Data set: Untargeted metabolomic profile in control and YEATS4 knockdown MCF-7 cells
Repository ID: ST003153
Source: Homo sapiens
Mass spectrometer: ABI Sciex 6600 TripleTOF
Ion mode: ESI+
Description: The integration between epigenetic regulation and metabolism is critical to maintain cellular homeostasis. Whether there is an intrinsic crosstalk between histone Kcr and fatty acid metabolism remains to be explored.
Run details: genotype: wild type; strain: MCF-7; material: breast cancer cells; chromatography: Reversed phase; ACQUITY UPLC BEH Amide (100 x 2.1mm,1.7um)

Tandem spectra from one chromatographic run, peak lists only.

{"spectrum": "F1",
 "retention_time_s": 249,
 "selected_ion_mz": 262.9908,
 "peaks": {"70.069": 333,"86.104": 666,"97.975": 333,"98.979": 333,"101.010": 333,"104.886": 333,"104.994": 333,"113.014": 333,"120.083": 666,"125.067": 333,"130.063": 333,"143.025": 999,"144.059": 333,"159.109": 333,"169.107": 285,"171.078": 285,"172.085": 285,"173.148": 285,"174.109": 285,"175.041": 333,"179.197": 285,"180.184": 285,"182.125": 285,"185.031": 285,"185.218": 285,"187.103": 285,"188.071": 333,"190.913": 333}}

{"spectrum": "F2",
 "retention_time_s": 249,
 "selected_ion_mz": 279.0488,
 "peaks": {"41.040": 14,"57.072": 130,"65.043": 14,"93.038": 14,"98.978": 91,"110.982": 14,"121.040": 14,"149.030": 999,"159.010": 14,"170.999": 14,"175.010": 14,"201.053": 98,"219.065": 14,"266.002": 14}}

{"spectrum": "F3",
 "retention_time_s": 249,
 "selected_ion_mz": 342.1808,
 "peaks": {"56.966": 122,"59.060": 153,"82.984": 31,"84.962": 31,"98.978": 122,"108.012": 31,"108.994": 31,"124.050": 31,"126.060": 31,"132.107": 61,"140.042": 61,"142.058": 31,"149.026": 240,"152.054": 122,"153.033": 122,"154.045": 31,"170.055": 999,"171.035": 31,"187.044": 31,"188.062": 153,"201.061": 61,"215.960": 61,"240.996": 205,"267.097": 61,"279.115": 92,"283.142": 153,"284.131": 153,"301.156": 793}}

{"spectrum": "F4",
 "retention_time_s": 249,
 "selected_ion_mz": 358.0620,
 "peaks": {"54.974": 36,"71.949": 36,"86.097": 72,"87.047": 36,"98.978": 144,"103.047": 36,"106.973": 72,"114.038": 36,"128.955": 36,"142.023": 36,"152.979": 36,"154.062": 36,"160.015": 36,"166.093": 72,"170.057": 72,"171.041": 36,"188.069": 36,"196.965": 36,"214.955": 108,"222.014": 36,"226.018": 36,"241.011": 72,"244.961": 36,"247.061": 36,"256.976": 999,"274.986": 72,"286.032": 108,"301.148": 144}}

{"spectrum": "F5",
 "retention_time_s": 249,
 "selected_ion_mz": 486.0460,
 "peaks": {"132.107": 250,"134.137": 250,"144.082": 250,"191.181": 250,"214.959": 749,"256.978": 250,"312.931": 500,"320.021": 214,"320.816": 214,"321.035": 214,"321.154": 500,"322.122": 214,"324.004": 214,"324.770": 214,"327.814": 214,"328.053": 999,"329.940": 214,"330.182": 214,"336.000": 214,"340.925": 250,"355.100": 250,"378.033": 250,"384.961": 250,"407.975": 250,"414.152": 250,"416.225": 250,"432.454": 250,"445.112": 250}}

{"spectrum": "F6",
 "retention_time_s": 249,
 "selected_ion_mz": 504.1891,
 "peaks": {"103.934": 78,"106.977": 78,"120.083": 156,"132.116": 78,"255.792": 78,"264.060": 78,"268.997": 78,"294.981": 78,"328.051": 78,"330.315": 67,"338.175": 78,"347.095": 78,"362.040": 312,"372.016": 67,"374.035": 67,"378.984": 67,"384.156": 78,"388.108": 78,"391.121": 78,"403.130": 78,"419.958": 78,"426.101": 78,"446.858": 78,"455.997": 78,"486.052": 78,"486.183": 78,"491.487": 78,"504.186": 999}}

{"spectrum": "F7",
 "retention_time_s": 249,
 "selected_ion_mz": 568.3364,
 "peaks": {"44.001": 126,"136.109": 126,"205.098": 126,"363.789": 126,"366.953": 108,"367.244": 108,"367.912": 126,"371.400": 108,"372.284": 108,"373.318": 108,"386.070": 126,"403.090": 253,"410.061": 126,"411.465": 126,"419.109": 126,"437.234": 126,"449.371": 126,"455.290": 126,"456.064": 126,"472.078": 126,"486.021": 126,"504.028": 126,"504.189": 379,"508.214": 253,"531.657": 126,"550.084": 126,"560.949": 126,"568.329": 999}}

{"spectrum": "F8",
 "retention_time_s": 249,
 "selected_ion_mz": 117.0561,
 "peaks": {"41.042": 85,"41.955": 85,"43.020": 99,"44.053": 85,"44.980": 298,"46.996": 298,"49.000": 199,"50.070": 85,"51.917": 85,"52.966": 85,"53.902": 85,"54.037": 298,"56.964": 85,"58.070": 85,"59.055": 99,"60.962": 85,"62.012": 99,"64.023": 85,"71.049": 85,"71.895": 85,"72.081": 85,"73.993": 298,"76.036": 85,"77.003": 85,"77.969": 85,"85.033": 85,"89.022": 999,"102.027": 980}}

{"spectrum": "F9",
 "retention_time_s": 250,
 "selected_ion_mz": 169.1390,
 "peaks": {"41.035": 165,"43.989": 142,"45.053": 142,"46.947": 142,"54.938": 165,"55.984": 165,"57.070": 330,"58.069": 496,"59.076": 165,"68.052": 165,"80.952": 165,"82.066": 165,"83.980": 165,"94.066": 165,"95.062": 330,"96.048": 999,"98.049": 330,"99.058": 165,"104.058": 165,"110.099": 330,"114.058": 165,"121.093": 165,"122.072": 165,"123.058": 165,"124.078": 165,"134.064": 330,"151.077": 165,"152.077": 165}}

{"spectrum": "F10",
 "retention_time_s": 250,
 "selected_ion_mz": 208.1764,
 "peaks": {"40.989": 84,"57.969": 84,"61.013": 84,"79.016": 84,"84.994": 168,"90.106": 84,"98.063": 84,"99.077": 84,"106.967": 84,"108.022": 84,"110.072": 84,"110.865": 84,"113.008": 84,"120.066": 84,"121.094": 84,"123.065": 84,"126.021": 168,"126.135": 84,"136.081": 168,"137.051": 84,"146.056": 84,"147.041": 84,"157.874": 84,"165.123": 84,"166.114": 84,"192.142": 168,"193.151": 517,"208.175": 999}}

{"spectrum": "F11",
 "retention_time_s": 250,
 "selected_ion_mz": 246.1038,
 "peaks": {"56.966": 108,"81.059": 108,"81.997": 108,"84.052": 108,"85.029": 999,"87.054": 108,"88.058": 108,"102.969": 215,"107.077": 108,"108.009": 108,"113.059": 108,"127.936": 108,"134.033": 108,"136.064": 108,"143.042": 108,"146.039": 108,"148.019": 108,"158.016": 108,"158.803": 108,"161.051": 108,"166.901": 92,"167.943": 92,"178.115": 108,"186.013": 108,"187.024": 108,"191.028": 108,"208.173": 108,"244.205": 108}}

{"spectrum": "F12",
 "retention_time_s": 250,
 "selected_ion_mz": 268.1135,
 "peaks": {"59.053": 21,"85.029": 42,"86.098": 21,"93.107": 21,"95.059": 21,"101.044": 21,"106.963": 42,"113.986": 42,"115.080": 42,"119.040": 42,"136.064": 999,"136.935": 21,"139.064": 21,"142.020": 21,"178.078": 21,"178.940": 18,"182.987": 21,"186.017": 21,"190.126": 21,"196.108": 21,"196.241": 21,"196.785": 21,"196.971": 42,"208.035": 42,"223.984": 84,"240.747": 21,"250.996": 21,"251.988": 42}}

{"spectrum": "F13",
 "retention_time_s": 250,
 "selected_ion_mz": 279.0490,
 "peaks": {"41.038": 12,"57.074": 96,"74.932": 18,"93.035": 12,"98.978": 98,"110.976": 18,"121.032": 40,"136.071": 24,"136.925": 12,"149.028": 999,"159.007": 24,"171.004": 12,"201.053": 110}}

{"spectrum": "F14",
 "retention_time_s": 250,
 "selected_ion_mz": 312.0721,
 "peaks": {"56.968": 59,"57.072": 59,"72.962": 59,"86.099": 118,"87.049": 59,"98.979": 177,"100.955": 59,"104.051": 59,"106.007": 59,"122.032": 59,"124.050": 59,"133.094": 59,"136.064": 59,"140.042": 177,"141.109": 59,"142.055": 59,"149.030": 429,"170.053": 999,"172.057": 59,"188.073": 118,"198.988": 295,"201.049": 118,"210.936": 59,"216.996": 59,"230.078": 118,"232.057": 59,"233.135": 59,"279.110": 177}}

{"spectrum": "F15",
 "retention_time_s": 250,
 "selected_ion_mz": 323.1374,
 "peaks": {"53.000": 62,"65.091": 62,"98.978": 460,"104.995": 62,"119.946": 62,"140.049": 62,"154.997": 62,"170.057": 124,"173.074": 62,"176.013": 62,"181.104": 62,"188.069": 62,"192.059": 62,"196.088": 62,"198.041": 62,"198.974": 62,"200.939": 62,"204.043": 62,"205.030": 62,"210.053": 124,"216.971": 62,"222.072": 62,"228.062": 62,"230.042": 62,"237.301": 62,"240.996": 999,"248.006": 62,"259.007": 62}}

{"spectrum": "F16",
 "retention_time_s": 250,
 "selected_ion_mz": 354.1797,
 "peaks": {"50.035": 115,"58.905": 115,"59.051": 115,"60.043": 230,"67.904": 115,"74.060": 230,"87.045": 115,"88.076": 115,"98.062": 230,"98.977": 230,"116.073": 999,"120.082": 345,"125.073": 115,"126.996": 115,"132.108": 115,"143.085": 345,"153.056": 115,"154.043": 115,"161.097": 345,"166.096": 230,"168.009": 115,"171.125": 115,"182.083": 115,"189.094": 345,"205.094": 230,"277.130": 230,"285.911": 230,"313.075": 230}}

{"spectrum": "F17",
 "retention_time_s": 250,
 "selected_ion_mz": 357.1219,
 "peaks": {"74.038": 333,"86.101": 333,"86.923": 333,"98.981": 333,"120.088": 333,"177.995": 666,"186.984": 333,"199.982": 333,"207.037": 333,"210.000": 333,"212.975": 333,"214.961": 999,"221.961": 333,"226.194": 333,"228.043": 333,"248.048": 333,"254.011": 333,"256.030": 666,"256.965": 666,"257.991": 333,"266.066": 333,"270.914": 333,"274.942": 333,"277.120": 666,"280.217": 333,"284.129": 333,"288.039": 333,"296.929": 333}}

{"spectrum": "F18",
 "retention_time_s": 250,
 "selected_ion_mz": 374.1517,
 "peaks": {"47.974": 97,"78.057": 97,"97.991": 97,"115.041": 193,"124.053": 97,"132.107": 193,"154.052": 97,"158.095": 97,"175.095": 97,"184.013": 97,"197.047": 97,"199.059": 193,"200.117": 97,"208.084": 97,"209.105": 97,"226.122": 97,"226.996": 97,"227.954": 97,"229.041": 97,"230.004": 97,"243.053": 999,"244.018": 97,"245.033": 97,"255.999": 97,"261.067": 97,"269.244": 97,"270.900": 97,"288.932": 97}}

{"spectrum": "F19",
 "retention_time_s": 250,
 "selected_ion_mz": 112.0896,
 "peaks": {"42.035": 285,"43.031": 666,"44.017": 333,"45.046": 285,"52.936": 285,"58.979": 285,"59.984": 285,"64.074": 285,"65.031": 285,"68.016": 666,"69.048": 999,"70.073": 333,"71.060": 285,"76.994": 285,"78.944": 285,"81.052": 285,"82.113": 285,"84.110": 285,"89.962": 285,"90.915": 285,"91.925": 285,"92.071": 285,"94.043": 666,"95.031": 999,"95.868": 285,"95.981": 285,"97.963": 285,"106.912": 333}}

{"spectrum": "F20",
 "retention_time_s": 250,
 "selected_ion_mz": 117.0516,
 "peaks": {"41.028": 45,"41.921": 45,"42.033": 45,"43.031": 225,"44.015": 90,"44.982": 135,"45.986": 39,"46.997": 281,"48.997": 45,"51.952": 39,"52.911": 39,"53.060": 39,"54.034": 382,"54.983": 45,"56.031": 39,"57.062": 45,"57.990": 39,"59.048": 90,"59.966": 39,"62.008": 90,"62.899": 39,"63.027": 45,"72.054": 45,"73.998": 90,"89.020": 579,"90.049": 90,"102.027": 999,"102.952": 45}}

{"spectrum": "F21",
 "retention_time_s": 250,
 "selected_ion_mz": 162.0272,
 "peaks": {"44.990": 63,"46.998": 125,"49.018": 54,"51.041": 54,"56.048": 63,"57.986": 125,"58.994": 314,"60.994": 54,"65.060": 54,"70.033": 999,"71.883": 54,"74.049": 54,"78.990": 63,"80.053": 63,"81.043": 54,"81.883": 54,"82.874": 54,"84.047": 54,"85.031": 125,"86.990": 63,"88.025": 63,"89.026": 63,"98.099": 63,"102.030": 63,"107.098": 63,"118.088": 125,"134.060": 63,"147.048": 63}}

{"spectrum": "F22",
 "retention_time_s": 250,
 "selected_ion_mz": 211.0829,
 "peaks": {"56.964": 999,"70.032": 149,"81.004": 75,"81.998": 75,"82.980": 75,"83.976": 149,"97.001": 75,"100.993": 373,"108.022": 149,"110.972": 75,"112.920": 75,"122.035": 149,"124.046": 299,"125.082": 75,"127.007": 75,"128.971": 75,"132.068": 75,"140.042": 75,"140.895": 64,"141.966": 64,"142.877": 75,"143.057": 64,"146.935": 64,"150.933": 64,"151.128": 64,"152.035": 75,"180.037": 75,"194.088": 75}}

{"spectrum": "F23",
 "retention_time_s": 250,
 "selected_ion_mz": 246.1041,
 "peaks": {"56.969": 169,"67.978": 337,"85.032": 999,"86.097": 169,"98.063": 169,"98.974": 169,"103.013": 337,"113.998": 169,"126.027": 169,"136.068": 337,"143.037": 169,"144.086": 144,"144.924": 144,"146.134": 144,"146.920": 169,"147.983": 169,"148.992": 144,"151.813": 144,"154.104": 144,"156.020": 144,"158.021": 169,"159.037": 144,"160.812": 144,"161.010": 144,"186.032": 169,"187.030": 169,"229.092": 169,"246.102": 169}}

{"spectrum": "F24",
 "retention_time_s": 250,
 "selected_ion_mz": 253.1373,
 "peaks": {"43.018": 333,"56.965": 999,"57.067": 333,"59.049": 333,"71.933": 333,"83.086": 333,"83.985": 333,"84.962": 333,"87.046": 333,"91.961": 333,"98.977": 666,"103.050": 333,"111.984": 333,"118.030": 333,"122.028": 333,"124.046": 999,"125.053": 333,"135.091": 666,"138.975": 333,"147.125": 333,"152.899": 285,"154.073": 333,"170.061": 666,"171.061": 666,"191.074": 333,"194.197": 666,"208.175": 333,"220.237": 333}}

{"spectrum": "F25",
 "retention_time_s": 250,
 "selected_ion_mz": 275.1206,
 "peaks": {"86.095": 200,"98.977": 999,"100.041": 400,"102.970": 400,"116.983": 400,"123.054": 200,"126.027": 200,"144.065": 200,"144.837": 200,"147.978": 200,"155.028": 400,"157.028": 200,"158.016": 200,"166.056": 200,"174.044": 171,"174.883": 200,"180.069": 400,"181.067": 171,"182.106": 171,"182.828": 171,"183.056": 171,"186.017": 171,"187.813": 171,"196.088": 200,"197.085": 200,"214.953": 200,"215.110": 400,"217.114": 400}}

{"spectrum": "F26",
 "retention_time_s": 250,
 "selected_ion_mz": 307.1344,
 "peaks": {"53.064": 37,"60.049": 37,"81.042": 73,"86.069": 37,"87.020": 37,"98.985": 37,"112.881": 37,"113.033": 73,"121.060": 37,"122.075": 984,"130.076": 37,"132.087": 73,"144.054": 319,"158.088": 233,"164.088": 999,"165.993": 37,"169.078": 110,"170.088": 73,"173.074": 73,"174.044": 147,"175.049": 184,"187.046": 37,"203.942": 37,"206.033": 37,"208.983": 37,"216.098": 37,"225.020": 110,"246.309": 73}}

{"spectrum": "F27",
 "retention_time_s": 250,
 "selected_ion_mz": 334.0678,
 "peaks": {"86.061": 323,"98.981": 161,"132.107": 161,"147.090": 161,"158.820": 161,"159.054": 161,"161.105": 161,"170.044": 161,"172.790": 161,"173.082": 161,"176.069": 999,"184.815": 161,"184.970": 161,"214.099": 323,"214.957": 484,"216.028": 161,"221.796": 138,"222.988": 138,"224.026": 138,"226.101": 138,"228.017": 138,"229.850": 138,"232.899": 161,"246.836": 161,"251.990": 323,"256.069": 161,"270.056": 161,"328.054": 323}}

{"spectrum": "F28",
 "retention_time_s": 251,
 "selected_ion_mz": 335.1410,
 "peaks": {"56.964": 103,"67.984": 103,"69.079": 26,"72.966": 26,"81.995": 26,"89.885": 26,"115.059": 26,"120.082": 26,"124.044": 26,"133.005": 26,"147.017": 162,"149.999": 26,"158.026": 26,"160.041": 26,"168.040": 26,"170.061": 26,"174.030": 77,"176.043": 254,"177.076": 26,"178.046": 26,"178.989": 26,"186.026": 129,"188.041": 26,"190.023": 52,"204.039": 999,"205.005": 26,"222.049": 77,"335.140": 52}}

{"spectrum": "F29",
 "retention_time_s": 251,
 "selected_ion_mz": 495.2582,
 "peaks": {"43.972": 39,"53.978": 39,"115.097": 39,"120.088": 77,"121.069": 39,"146.068": 39,"166.100": 77,"173.894": 39,"174.080": 39,"175.129": 77,"186.019": 39,"190.116": 77,"204.039": 77,"208.104": 39,"226.090": 39,"227.095": 39,"238.185": 39,"252.059": 39,"263.971": 39,"268.242": 39,"278.101": 39,"293.144": 39,"304.094": 39,"305.174": 154,"322.207": 39,"433.106": 77,"493.733": 77,"495.261": 999}}

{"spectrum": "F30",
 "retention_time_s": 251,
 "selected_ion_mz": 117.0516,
 "peaks": {"41.028": 45,"42.035": 39,"43.032": 91,"44.981": 91,"46.997": 182,"47.997": 39,"54.036": 136,"54.988": 39,"55.973": 39,"56.971": 45,"58.068": 45,"59.051": 91,"60.015": 39,"61.077": 39,"62.004": 45,"64.065": 39,"65.883": 39,"68.069": 39,"71.073": 39,"72.045": 39,"72.998": 39,"73.997": 182,"74.108": 39,"75.897": 39,"89.021": 508,"90.046": 45,"100.024": 45,"102.030": 999}}

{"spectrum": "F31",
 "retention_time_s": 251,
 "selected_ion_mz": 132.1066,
 "peaks": {"41.039": 323,"43.055": 738,"44.051": 999,"69.071": 42,"86.099": 319}}

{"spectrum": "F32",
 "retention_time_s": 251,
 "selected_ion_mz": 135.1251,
 "peaks": {"40.030": 35,"41.040": 35,"41.924": 30,"42.049": 70,"43.052": 286,"43.920": 30,"44.050": 775,"45.057": 490,"46.073": 999,"48.049": 35,"53.015": 30,"54.078": 30,"55.053": 35,"56.025": 30,"57.068": 30,"58.070": 35,"59.019": 30,"60.001": 30,"62.069": 30,"64.069": 30,"65.987": 30,"69.068": 30,"69.879": 30,"72.098": 35,"76.087": 35,"77.042": 35,"86.100": 175,"89.117": 794}}

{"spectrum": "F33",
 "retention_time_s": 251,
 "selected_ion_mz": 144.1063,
 "peaks": {"41.010": 59,"42.032": 69,"43.021": 139,"44.051": 69,"44.963": 59,"45.964": 59,"46.074": 59,"55.056": 59,"56.050": 69,"57.060": 69,"58.979": 208,"60.960": 69,"70.067": 208,"74.062": 347,"74.960": 69,"75.945": 208,"79.058": 139,"81.068": 139,"84.083": 999,"85.090": 208,"98.100": 139,"102.055": 626,"102.973": 208,"113.027": 69,"115.959": 139,"116.111": 139,"128.099": 69,"144.109": 208}}

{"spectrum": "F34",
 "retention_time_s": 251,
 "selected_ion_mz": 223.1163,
 "peaks": {"42.035": 79,"59.062": 175,"71.952": 31,"77.045": 31,"79.056": 31,"83.000": 31,"91.056": 678,"93.069": 31,"95.054": 179,"98.049": 31,"98.978": 431,"99.982": 165,"103.053": 31,"107.050": 127,"109.066": 31,"118.068": 79,"119.054": 562,"121.068": 47,"123.049": 777,"124.024": 31,"136.079": 999,"139.062": 31,"141.043": 47,"143.121": 47,"147.048": 358,"149.031": 63,"165.060": 156,"177.109": 63}}

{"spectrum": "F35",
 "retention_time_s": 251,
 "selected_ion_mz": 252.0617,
 "peaks": {"43.020": 83,"55.019": 41,"56.966": 999,"67.983": 83,"70.068": 83,"71.953": 83,"72.963": 124,"81.998": 124,"83.978": 124,"84.958": 83,"100.994": 83,"108.022": 124,"122.031": 165,"124.045": 299,"136.071": 83,"137.089": 83,"138.095": 124,"140.040": 355,"142.058": 124,"151.087": 83,"152.037": 165,"155.123": 83,"163.975": 83,"170.057": 607,"188.062": 83,"189.075": 83,"190.067": 270,"235.089": 83}}

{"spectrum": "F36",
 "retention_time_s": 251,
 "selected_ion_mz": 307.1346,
 "peaks": {"56.962": 17,"72.075": 17,"72.962": 17,"81.042": 51,"98.979": 34,"120.085": 17,"122.075": 999,"131.052": 17,"134.054": 17,"140.044": 34,"144.053": 370,"146.923": 17,"149.103": 17,"152.016": 17,"157.059": 17,"158.088": 85,"161.999": 17,"164.088": 584,"169.078": 17,"170.053": 17,"174.042": 85,"175.049": 85,"179.005": 17,"188.062": 17,"189.071": 17,"191.953": 17,"195.915": 17,"225.016": 68}}

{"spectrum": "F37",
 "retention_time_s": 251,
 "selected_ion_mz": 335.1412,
 "peaks": {"56.965": 127,"60.064": 42,"67.980": 329,"72.087": 42,"72.962": 85,"82.000": 85,"83.978": 42,"91.057": 42,"95.051": 42,"98.985": 42,"113.982": 42,"124.053": 42,"147.015": 211,"148.997": 42,"152.052": 42,"153.031": 42,"154.198": 42,"160.048": 127,"160.997": 85,"170.057": 127,"173.020": 85,"174.026": 127,"176.043": 314,"186.028": 236,"190.019": 85,"204.041": 999,"214.963": 127,"335.139": 127}}

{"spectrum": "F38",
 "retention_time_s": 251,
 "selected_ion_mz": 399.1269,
 "peaks": {"59.048": 150,"70.066": 150,"80.985": 150,"85.055": 150,"86.938": 150,"98.981": 150,"99.088": 150,"129.063": 150,"146.990": 150,"163.980": 150,"165.033": 150,"176.047": 150,"180.983": 150,"184.950": 150,"188.069": 150,"190.033": 301,"204.043": 451,"208.035": 150,"229.050": 150,"241.002": 150,"250.103": 301,"251.992": 451,"256.982": 451,"267.076": 301,"286.036": 752,"339.095": 301,"358.122": 301,"399.130": 999}}

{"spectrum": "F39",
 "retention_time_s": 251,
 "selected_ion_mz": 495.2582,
 "peaks": {"73.877": 45,"120.078": 134,"132.100": 45,"158.100": 134,"158.935": 45,"174.063": 45,"175.125": 134,"185.938": 45,"190.116": 45,"226.120": 45,"256.985": 45,"263.144": 45,"266.302": 45,"272.243": 45,"277.078": 45,"286.034": 45,"287.169": 45,"290.788": 45,"305.168": 178,"321.121": 45,"322.195": 89,"328.137": 45,"346.147": 45,"391.098": 134,"399.110": 89,"417.123": 89,"477.231": 89,"495.260": 999}}

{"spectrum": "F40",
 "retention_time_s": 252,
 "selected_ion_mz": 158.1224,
 "peaks": {"43.020": 106,"46.029": 124,"46.949": 106,"47.961": 106,"49.971": 106,"53.931": 106,"54.044": 106,"54.988": 124,"56.055": 124,"56.963": 124,"57.937": 248,"58.070": 106,"59.064": 106,"70.069": 497,"72.085": 124,"72.962": 124,"84.081": 248,"95.048": 124,"96.997": 124,"98.098": 248,"98.982": 248,"100.072": 106,"102.051": 124,"112.115": 248,"114.100": 248,"126.955": 124,"140.110": 124,"158.123": 999}}

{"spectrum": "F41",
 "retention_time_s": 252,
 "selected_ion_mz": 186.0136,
 "peaks": {"40.048": 79,"40.918": 79,"41.943": 79,"56.966": 185,"58.960": 92,"61.923": 92,"68.051": 999,"70.059": 92,"72.957": 185,"84.047": 673,"84.996": 462,"96.055": 185,"98.063": 185,"102.015": 92,"102.969": 185,"106.986": 79,"113.002": 638,"114.056": 836,"117.917": 79,"121.973": 79,"123.058": 185,"124.132": 79,"126.043": 79,"127.006": 79,"130.052": 185,"140.997": 92,"142.050": 185,"158.123": 185}}

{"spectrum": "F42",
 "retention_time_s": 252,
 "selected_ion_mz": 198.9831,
 "peaks": {"42.032": 55,"43.032": 55,"44.012": 55,"54.990": 55,"56.966": 164,"57.935": 110,"70.066": 110,"71.952": 110,"74.097": 55,"82.998": 110,"84.029": 55,"85.942": 110,"98.095": 55,"98.975": 999,"99.984": 110,"112.921": 55,"116.980": 110,"126.971": 274,"130.959": 55,"138.960": 55,"141.049": 55,"141.991": 55,"144.956": 110,"154.090": 55,"155.161": 55,"157.980": 55,"159.033": 55,"170.121": 55}}

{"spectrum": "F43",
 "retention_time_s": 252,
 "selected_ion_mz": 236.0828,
 "peaks": {"41.041": 500,"56.051": 250,"71.933": 250,"78.968": 250,"81.033": 500,"82.016": 250,"86.097": 250,"87.047": 250,"98.975": 500,"106.049": 250,"110.084": 500,"111.975": 250,"120.082": 250,"124.064": 999,"136.025": 250,"142.050": 250,"148.113": 749,"154.082": 749,"154.936": 500,"157.074": 250,"170.059": 214,"170.927": 250,"173.054": 214,"175.062": 214,"176.112": 214,"177.093": 214,"180.113": 214,"200.143": 250}}

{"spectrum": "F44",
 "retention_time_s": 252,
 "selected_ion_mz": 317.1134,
 "peaks": {"77.913": 70,"97.993": 70,"98.979": 999,"113.987": 211,"117.073": 141,"119.098": 70,"138.002": 70,"140.092": 70,"142.027": 70,"147.085": 435,"151.961": 70,"154.934": 70,"158.021": 211,"175.043": 70,"186.015": 281,"190.919": 141,"196.072": 70,"196.961": 70,"198.966": 70,"204.033": 70,"208.954": 70,"211.109": 70,"212.978": 70,"214.970": 70,"215.927": 70,"234.921": 70,"256.976": 141,"274.982": 141}}

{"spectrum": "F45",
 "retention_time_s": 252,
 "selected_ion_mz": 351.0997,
 "peaks": {"102.064": 200,"111.123": 200,"113.987": 400,"142.023": 400,"158.019": 599,"159.062": 200,"167.949": 200,"176.066": 200,"186.015": 999,"188.044": 200,"191.921": 200,"204.047": 400,"208.110": 171,"210.016": 171,"212.115": 400,"212.859": 171,"216.940": 171,"222.062": 171,"226.795": 400,"230.002": 200,"231.069": 200,"245.038": 200,"257.984": 200,"279.066": 200,"290.983": 200,"292.060": 200,"301.158": 200,"333.185": 400}}

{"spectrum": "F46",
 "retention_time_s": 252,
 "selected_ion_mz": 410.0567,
 "peaks": {"86.102": 65,"98.982": 32,"132.107": 32,"156.952": 32,"171.002": 32,"174.039": 32,"176.047": 32,"180.985": 65,"186.005": 32,"204.043": 129,"214.963": 203,"219.998": 32,"222.284": 32,"224.266": 32,"230.081": 129,"232.862": 32,"238.003": 65,"244.020": 32,"252.064": 129,"256.983": 32,"262.978": 32,"270.031": 32,"270.976": 65,"308.974": 65,"328.054": 999,"346.072": 97,"369.124": 97,"410.061": 97}}

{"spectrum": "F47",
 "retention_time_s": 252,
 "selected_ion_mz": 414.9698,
 "peaks": {"73.036": 97,"86.093": 97,"98.979": 97,"119.086": 194,"157.095": 97,"158.196": 97,"176.075": 97,"183.153": 194,"185.100": 97,"214.959": 194,"231.188": 194,"237.994": 97,"243.058": 194,"249.986": 97,"256.199": 97,"256.969": 999,"270.068": 194,"283.057": 97,"289.011": 97,"298.178": 97,"311.055": 97,"312.084": 97,"312.941": 97,"314.061": 194,"319.082": 97,"328.051": 389,"355.060": 291,"357.129": 194}}

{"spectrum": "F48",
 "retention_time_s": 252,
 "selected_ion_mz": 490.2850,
 "peaks": {"70.071": 666,"72.083": 333,"89.064": 333,"99.020": 333,"133.096": 333,"155.086": 666,"166.015": 333,"171.109": 666,"226.162": 666,"228.149": 333,"237.128": 666,"254.163": 999,"256.978": 666,"291.352": 333,"297.196": 333,"314.071": 333,"325.189": 333,"336.716": 333,"338.858": 333,"343.186": 333,"359.062": 333,"365.412": 333,"369.213": 333,"426.182": 333,"430.119": 333,"444.265": 333,"449.017": 333,"490.282": 666}}

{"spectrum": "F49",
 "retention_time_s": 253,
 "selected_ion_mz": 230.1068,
 "peaks": {"54.988": 20,"56.968": 89,"70.067": 10,"71.074": 10,"71.954": 40,"72.964": 10,"78.988": 30,"81.003": 10,"82.983": 20,"83.979": 40,"86.099": 20,"94.003": 10,"97.995": 10,"98.978": 999,"100.072": 10,"100.999": 10,"106.007": 10,"106.973": 10,"108.019": 20,"109.081": 10,"111.018": 20,"114.106": 10,"116.067": 10,"124.046": 30,"138.996": 30,"140.047": 30,"153.033": 20,"170.057": 75}}

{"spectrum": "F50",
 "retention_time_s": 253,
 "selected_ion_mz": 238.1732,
 "peaks": {"56.963": 236,"70.066": 355,"74.929": 118,"83.017": 118,"85.037": 118,"86.095": 118,"87.046": 118,"98.978": 999,"106.968": 118,"110.069": 118,"114.971": 118,"116.985": 118,"126.057": 118,"132.108": 118,"148.055": 118,"152.193": 101,"152.894": 101,"153.026": 118,"155.856": 101,"158.187": 101,"159.963": 101,"161.053": 101,"162.818": 101,"162.988": 101,"169.900": 118,"171.043": 118,"196.927": 236,"219.964": 118}}

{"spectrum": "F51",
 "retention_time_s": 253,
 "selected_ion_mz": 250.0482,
 "peaks": {"43.020": 999,"57.037": 500,"57.924": 428,"60.080": 428,"67.968": 500,"86.098": 999,"98.978": 500,"101.061": 500,"109.004": 500,"120.088": 500,"122.996": 999,"163.838": 428,"164.108": 500,"165.197": 428,"166.142": 428,"168.038": 428,"169.869": 500,"170.050": 428,"171.983": 428,"173.145": 428,"174.102": 428,"176.079": 428,"179.841": 428,"182.222": 428,"183.236": 428,"183.781": 428,"184.069": 428,"229.033": 500}}
